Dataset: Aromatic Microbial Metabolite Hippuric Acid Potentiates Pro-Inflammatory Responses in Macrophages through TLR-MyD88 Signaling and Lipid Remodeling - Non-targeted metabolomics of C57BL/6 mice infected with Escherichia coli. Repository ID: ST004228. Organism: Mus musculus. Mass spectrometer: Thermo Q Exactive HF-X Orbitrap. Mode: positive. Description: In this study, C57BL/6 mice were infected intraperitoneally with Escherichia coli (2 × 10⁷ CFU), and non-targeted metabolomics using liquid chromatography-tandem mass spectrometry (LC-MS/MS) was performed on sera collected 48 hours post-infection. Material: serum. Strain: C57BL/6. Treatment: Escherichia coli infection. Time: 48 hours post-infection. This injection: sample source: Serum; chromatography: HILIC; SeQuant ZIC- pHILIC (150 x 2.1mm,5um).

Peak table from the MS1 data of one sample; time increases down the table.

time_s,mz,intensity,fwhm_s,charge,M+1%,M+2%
571,547.5815,1.2e6,11,3,86,-
571,212.0902,8.0e5,16,-,-,-
571,92.0466,3.7e5,8,-,-,-
571,212.0714,3.3e5,19,-,-,-
571,150.0764,3.3e5,8,-,-,-
572,226.0383,2.8e6,8,1,6,-
572,176.0558,2.5e6,6,-,-,-
572,208.0278,8.6e5,9,-,-,-
572,212.1014,8.2e5,50,-,-,-
572,248.0203,5.4e5,7,-,-,-
572,70.0652,3.6e5,8,-,-,-
572,238.0924,3.5e5,8,-,-,-
573,374.1449,1.5e6,9,1,19,-
573,195.0033,1.3e6,9,-,-,-
573,231.0979,8.7e5,9,-,-,-
573,88.0395,7.2e5,16,-,-,-
573,185.0425,6.4e5,8,-,-,-
573,158.0452,6.1e5,9,-,-,-
573,250.9986,5.4e5,8,-,-,-
573,333.1407,5.2e5,7,-,-,-
573,140.0110,4.8e5,10,-,-,-
573,164.0920,4.4e5,9,-,-,-
573,119.0584,4.0e5,8,-,-,-
573,306.0587,3.2e5,7,-,-,-
574,205.0823,5.6e6,5,-,-,-
574,135.1018,5.5e6,15,-,-,-
574,98.9844,3.8e6,9,-,-,-
574,85.0286,2.8e6,9,-,-,-
574,163.0604,1.4e6,7,-,-,-
574,180.0870,8.1e5,14,-,-,-
574,106.0865,7.9e5,18,-,-,-
574,248.0534,4.4e5,8,-,-,-
574,235.0928,4.4e5,8,-,-,-
574,272.9806,3.5e5,9,-,-,-
575,88.0759,4.9e6,11,-,-,-
575,139.0556,1.1e6,14,-,-,-
575,159.0801,8.0e5,12,1,21,107
575,159.0724,7.2e5,8,-,-,-
575,100.0760,6.9e5,387,-,-,-
575,190.0479,6.1e5,8,-,-,-
575,256.1758,3.4e5,105,-,-,-
575,482.2467,3.4e5,7,-,-,-
576,176.0990,3.2e6,7,-,-,-
576,138.0585,2.5e6,16,-,-,-
576,176.1088,2.0e6,9,-,-,-
576,135.0421,1.6e6,15,-,-,-
576,141.0662,8.2e5,9,-,-,-
576,387.1911,6.0e5,9,-,-,-
576,642.3257,5.7e5,10,3,77,-
576,230.9915,5.6e5,10,-,-,-
576,127.0393,3.3e5,11,-,-,-
578,135.1019,5.9e6,38,-,-,-
578,276.1194,2.6e6,11,1,11,-
578,70.0654,1.9e6,10,-,-,-
578,358.1071,1.0e6,16,-,-,-
578,173.0714,8.1e5,18,-,-,-
578,128.0709,5.2e5,81,-,-,-
578,158.0927,5.0e5,11,-,-,-
578,130.0978,4.6e5,11,-,-,-
578,142.0503,3.9e5,12,-,-,-
578,97.0763,3.1e5,12,-,-,-
578,176.7847,3.1e5,10,-,-,-
578,481.9959,3.1e5,8,-,-,-
579,198.0853,6.5e6,9,1,6,-
579,177.1004,4.6e6,10,1,7,-
579,351.1990,4.2e6,8,1,15,-
579,114.0553,2.8e6,11,-,-,-
579,115.0869,2.4e6,10,-,-,-
579,133.0975,1.4e6,10,-,-,-
579,214.0592,6.6e5,10,-,-,-
579,73.0650,5.5e5,190,-,-,-
579,200.1033,4.8e5,11,-,-,-
579,220.0673,3.7e5,8,-,-,-
579,373.1811,3.7e5,7,-,-,-
579,117.0742,3.6e5,8,-,-,-
580,195.1232,2.2e6,95,1,11,-
580,160.0738,1.2e6,10,-,-,-
580,332.1568,6.6e5,10,-,-,-
580,332.1932,5.1e5,10,-,-,-
580,117.0913,3.7e5,138,-,-,-
580,309.1296,3.5e5,11,-,-,-
580,254.0806,3.2e5,9,-,-,-
580,218.1139,3.0e5,8,-,-,-
581,176.0846,8.1e5,12,-,-,-
581,196.0807,4.3e5,86,-,-,-
582,118.0865,6.2e6,32,-,-,-
584,255.0649,5.2e6,8,1,7,4
584,59.0607,4.5e6,21,-,-,-
584,277.0469,6.7e5,8,-,-,-
584,284.0534,3.8e5,8,-,-,-
584,302.0639,3.0e5,10,-,-,-
585,241.1299,5.5e5,8,-,-,-
585,177.0640,4.5e5,7,-,-,-
585,280.0489,3.8e5,11,-,-,-
585,260.0534,3.7e5,9,-,-,-
587,653.9234,3.7e5,8,-,-,-
588,191.0667,1.5e6,8,-,-,-
588,212.0900,6.4e5,15,-,-,-
588,134.0815,4.6e5,10,-,-,-
588,360.1294,3.9e5,10,-,-,-
